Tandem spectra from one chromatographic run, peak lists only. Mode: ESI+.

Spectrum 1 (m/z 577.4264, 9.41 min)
135.1170[15]
149.1329[16]
163.1461[10]
175.1504[10]
177.1633[11]
197.0797[332]
217.1933[11]
231.2123[11]
237.1102[28]
495.3483[19]
545.3932[33]
559.4176[43]
577.4239[1000]

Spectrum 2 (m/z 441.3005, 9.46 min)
123.1171[16]
135.1154[20]
149.1344[17]
151.0740[16]
154.0623[19]
169.0852[17]
181.0834[27]
195.1007[23]
197.0803[416]
219.1028[17]
223.0986[17]
231.0988[34]
231.2130[25]
237.1094[20]
251.1291[17]
263.1258[30]
359.2219[16]
391.2764[22]
395.2954[38]
409.2709[49]
423.2848[125]
441.3000[1000]

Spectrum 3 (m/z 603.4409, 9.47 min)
95.0862[9]
109.0997[8]
121.1031[8]
135.1168[10]
149.1316[15]
163.1492[9]
175.1456[9]
181.0863[8]
197.0801[239]
215.1780[10]
217.1944[10]
237.1118[15]
265.2537[16]
269.1180[8]
353.3203[10]
407.3641[11]
419.3690[8]
521.3678[9]
571.4116[25]
575.4448[11]
585.4292[45]
603.4397[1000]

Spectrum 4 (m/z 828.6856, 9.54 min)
211.0966[327]
531.4391[12]
557.4557[20]
573.4915[48]
613.5698[56]
645.4862[95]
769.4722[133]
811.6654[34]
826.0502[11]
828.6900[1000]

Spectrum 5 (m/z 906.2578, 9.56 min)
207.0306[10]
221.0842[21]
266.9973[9]
281.0526[32]
295.1037[16]
341.0204[40]
355.0698[90]
429.0905[141]
489.0616[8]
503.1013[10]
623.4912[7]
651.1270[10]
806.5724[11]
846.4919[7]
889.2178[6]
906.2597[1000]

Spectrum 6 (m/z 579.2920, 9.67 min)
301.1411[1000]
579.2933[194]

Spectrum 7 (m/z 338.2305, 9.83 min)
59.0623[1000]
60.0660[219]
60.0828[340]
149.0211[105]
149.0336[45]
201.0463[35]
205.0870[35]
219.2061[73]
267.1546[60]
303.2982[160]
321.1987[110]

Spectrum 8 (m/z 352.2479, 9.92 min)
74.0981[1000]
279.0905[65]
352.2437[510]

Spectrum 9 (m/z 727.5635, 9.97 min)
109.1041[9]
163.1457[12]
197.0794[104]
201.1704[10]
203.1753[21]
221.1202[9]
237.1125[10]
263.1132[10]
327.3020[8]
367.3518[8]
449.3441[16]
449.3659[28]
645.4887[15]
685.4458[12]
686.4285[35]
686.4734[12]
691.4655[15]
692.6653[17]
695.5490[60]
709.5455[8]
709.5718[8]
727.5627[1000]

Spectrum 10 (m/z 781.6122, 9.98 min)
184.0751[44]
197.0814[98]
508.4548[44]
522.4479[16]
522.4648[14]
523.4826[14]
524.4678[20]
524.4867[15]
536.4678[50]
538.4885[24]
552.5278[20]
598.4764[17]
714.7300[15]
722.4814[36]
743.4637[14]
746.6273[31]
746.6464[16]
746.7023[13]
763.7729[21]
763.8055[12]
764.6310[13]
781.6099[1000]

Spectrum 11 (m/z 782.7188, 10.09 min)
184.0731[423]
495.4403[55]
509.4529[469]
523.4703[282]
537.4871[357]
551.5032[109]
599.4979[41]
723.4881[46]
782.7220[1000]

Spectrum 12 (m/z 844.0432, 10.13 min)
184.0633[472]
184.0736[708]
659.5643[447]
811.8288[992]
825.7967[250]
825.8381[1000]
841.1256[757]

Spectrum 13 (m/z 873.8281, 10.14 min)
263.2367[66]
264.2397[33]
339.2889[35]
573.4871[718]
574.4899[956]
575.5016[725]
576.5046[952]
578.5218[47]
599.5037[180]
600.5067[363]
601.5184[692]
602.5208[1000]
604.5346[43]
838.7399[105]
856.7474[743]
870.9813[70]

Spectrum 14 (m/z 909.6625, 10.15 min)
293.2262[48]
311.2388[74]
312.2360[30]
563.5030[610]
564.5073[847]
610.4941[114]
623.5090[49]
624.5033[115]
635.5081[72]
636.4940[58]
636.5167[83]
650.5255[119]
851.7120[1000]
877.7256[118]
892.7452[202]
909.6557[984]

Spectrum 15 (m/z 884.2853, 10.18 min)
537.4932[16]
563.4981[21]
578.8135[23]
579.8221[231]
580.8245[203]
581.8344[79]
582.8334[12]
610.8654[10]
611.5008[17]
611.8762[118]
612.8848[95]
613.8959[38]
625.5267[10]
867.7399[16]
884.2831[1000]

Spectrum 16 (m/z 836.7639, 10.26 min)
184.0726[75]
535.4770[16]
536.4674[14]
537.4856[53]
538.4926[54]
539.4979[60]
549.4821[22]
550.4931[30]
551.5018[35]
561.4904[16]
562.5014[89]
563.4960[115]
564.5087[23]
565.5085[47]
575.4934[12]
576.5047[46]
576.5283[15]
577.5165[76]
578.5190[33]
579.5229[36]
651.5358[141]
836.7612[1000]

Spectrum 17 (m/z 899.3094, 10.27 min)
551.5040[85]
552.5065[75]
575.5053[114]
576.5074[97]
577.5194[110]
578.5251[100]
594.8429[180]
595.8501[205]
596.8554[126]
599.5026[560]
600.5060[502]
601.5190[593]
602.5220[521]
603.5325[177]
604.5370[138]
610.8737[99]
611.8810[98]
625.5175[265]
626.5186[267]
881.7590[208]
882.7660[449]
899.3061[1000]

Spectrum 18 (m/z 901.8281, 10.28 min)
576.5059[39]
577.5090[47]
578.5203[53]
579.5277[46]
596.8584[141]
597.8640[645]
598.8653[51]
600.5057[99]
601.5161[556]
602.5213[1000]
603.5318[378]
604.5361[521]
605.5396[43]
612.8854[66]
613.8897[328]
626.5264[54]
627.5256[97]
628.5298[97]
645.4860[76]
866.7709[43]
884.7718[454]

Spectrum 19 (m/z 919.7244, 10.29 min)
88.1124[164]
613.8883[296]
614.8946[588]
615.8947[43]
853.7328[28]
919.7167[1000]

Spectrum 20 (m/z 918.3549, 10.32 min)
612.8864[157]
613.8914[841]
614.8969[160]
918.3521[1000]

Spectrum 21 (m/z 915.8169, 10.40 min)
59.0631[34]
609.8653[42]
610.8736[467]
611.8799[1000]
612.8859[821]
613.8920[343]
614.8943[41]
915.8151[405]

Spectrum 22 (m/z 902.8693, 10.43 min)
577.5143[39]
578.5244[45]
579.5274[41]
600.5070[72]
601.5188[361]
602.5236[844]
603.5278[1000]
604.5389[509]
605.5417[560]
628.5383[51]
629.5441[69]
867.7729[60]
885.7838[400]
899.9251[34]

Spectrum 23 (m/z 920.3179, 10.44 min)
613.8923[381]
614.8966[917]
615.8994[1000]
616.9014[61]

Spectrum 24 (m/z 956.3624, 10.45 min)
59.0624[34]
674.5214[10]
956.3619[1000]

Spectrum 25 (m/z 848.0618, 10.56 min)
88.1181[120]
184.0771[217]
478.3230[187]
549.4893[150]
549.5207[200]
550.4933[401]
550.5395[150]
551.5159[151]
573.4811[153]
574.4836[999]
575.5054[487]
576.4892[205]
576.5255[1000]
723.3480[258]
760.5803[589]
760.6112[236]
812.8417[731]
829.8074[123]
829.8602[123]
830.7143[246]
830.7733[62]
830.8364[308]

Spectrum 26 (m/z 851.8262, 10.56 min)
549.4886[45]
550.4929[81]
551.5048[507]
552.5076[735]
577.5201[687]
578.5235[1000]
579.5346[31]
580.5381[61]
834.7659[48]
849.0738[33]

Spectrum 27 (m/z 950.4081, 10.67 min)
612.8871[17]
613.8917[206]
614.8984[19]
644.9418[35]
645.9485[425]
646.9520[40]
950.4114[1000]

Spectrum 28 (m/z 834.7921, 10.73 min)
184.0729[461]
535.4952[48]
535.5172[110]
537.5250[764]
549.4861[36]
551.5088[34]
561.5243[958]
563.5390[245]
575.5021[203]
577.5289[53]
589.5560[154]
817.7428[42]
817.7798[133]
834.7967[1000]

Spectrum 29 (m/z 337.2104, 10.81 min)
59.0624[1000]
337.2125[542]

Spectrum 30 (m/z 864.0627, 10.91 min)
563.5358[335]
564.5419[648]
577.5157[80]
578.5208[182]
589.5532[434]
590.5582[1000]
604.5394[30]
846.8022[248]

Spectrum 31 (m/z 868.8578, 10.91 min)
579.5358[316]
580.5388[938]
581.5417[1000]

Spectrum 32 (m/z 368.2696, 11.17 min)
88.1118[1000]
89.1155[430]
90.1204[70]
102.1286[37]
199.9623[46]
323.2998[37]
323.3199[40]
368.2704[736]

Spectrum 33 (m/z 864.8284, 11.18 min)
184.0737[76]
549.4774[36]
563.5376[181]
565.5515[495]
577.5167[141]
579.5293[50]
579.5480[49]
591.5760[991]
593.5798[70]
593.6012[40]
607.5547[44]
619.5938[51]
782.5825[36]
806.5713[787]
829.8772[128]
847.8290[168]
847.8799[98]
864.8359[1000]

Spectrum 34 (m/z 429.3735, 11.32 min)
137.0950[7]
149.0961[11]
163.1115[26]
165.0900[129]
175.1098[8]
177.0912[14]
187.1098[6]
191.1063[17]
201.1280[6]
205.1218[20]
219.1369[12]
233.1516[7]
247.1669[6]
289.2179[6]
303.2335[7]
317.2453[7]
371.1628[16]
373.3126[7]
383.3265[6]
401.3404[16]
411.3692[12]
429.3708[1000]

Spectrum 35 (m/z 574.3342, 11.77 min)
149.0228[394]
205.0852[330]
279.1585[1000]
296.1835[37]
574.3392[78]

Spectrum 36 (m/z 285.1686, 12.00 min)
88.1134[20]
141.1013[28]
142.0843[46]
155.0313[160]
165.0019[22]
173.0382[24]
181.0146[104]
183.9589[13]
184.0957[31]
200.9682[15]
201.1207[21]
202.9721[14]
225.0136[14]
225.0533[21]
225.1188[15]
225.1872[13]
226.9962[321]
229.1037[90]
239.1418[13]
267.1979[26]
268.1695[14]
285.1676[1000]

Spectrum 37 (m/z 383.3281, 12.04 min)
301.1407[1000]
383.3298[863]

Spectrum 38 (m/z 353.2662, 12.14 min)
74.0975[386]
75.1010[94]
118.9792[15]
127.0884[13]
248.9797[58]
265.1392[19]
270.1010[18]
270.1614[21]
271.0616[21]
290.9590[21]
292.8520[21]
292.9836[19]
316.9184[15]
353.2620[1000]

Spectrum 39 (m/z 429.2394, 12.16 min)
59.0627[15]
88.1132[26]
89.1158[13]
102.1274[11]
165.0924[55]
175.1114[8]
177.0871[12]
205.1252[8]
226.9846[9]
248.9731[11]
295.1874[8]
301.1365[25]
324.8845[8]
324.9685[21]
366.9557[9]
369.2384[9]
371.1581[73]
371.1754[10]
376.9290[16]
383.3304[46]
385.1814[9]
429.2396[1000]

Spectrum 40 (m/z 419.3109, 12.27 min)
57.0711[53]
59.0633[58]
71.0871[118]
85.1024[59]
88.1144[52]
127.1474[97]
149.0235[584]
167.0365[57]
227.0042[53]
254.9816[44]
275.1638[128]
293.1789[117]
301.1397[164]
333.9816[51]
358.9569[105]
359.0958[38]
361.2159[62]
375.0156[39]
378.1277[83]
384.3164[40]
402.3462[53]
419.3162[1000]

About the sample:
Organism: Mus musculus
This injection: material: tibialis anterior skeletal muscle; health: muscular dystrophy model; genotype: mdx/mTR mutant; method: positive mode
Data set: Metabolomics Workbench ST000753 - GNPS - Comparison of the metabolome and lipidome of wild type and mdx/mTR mice
MassIVE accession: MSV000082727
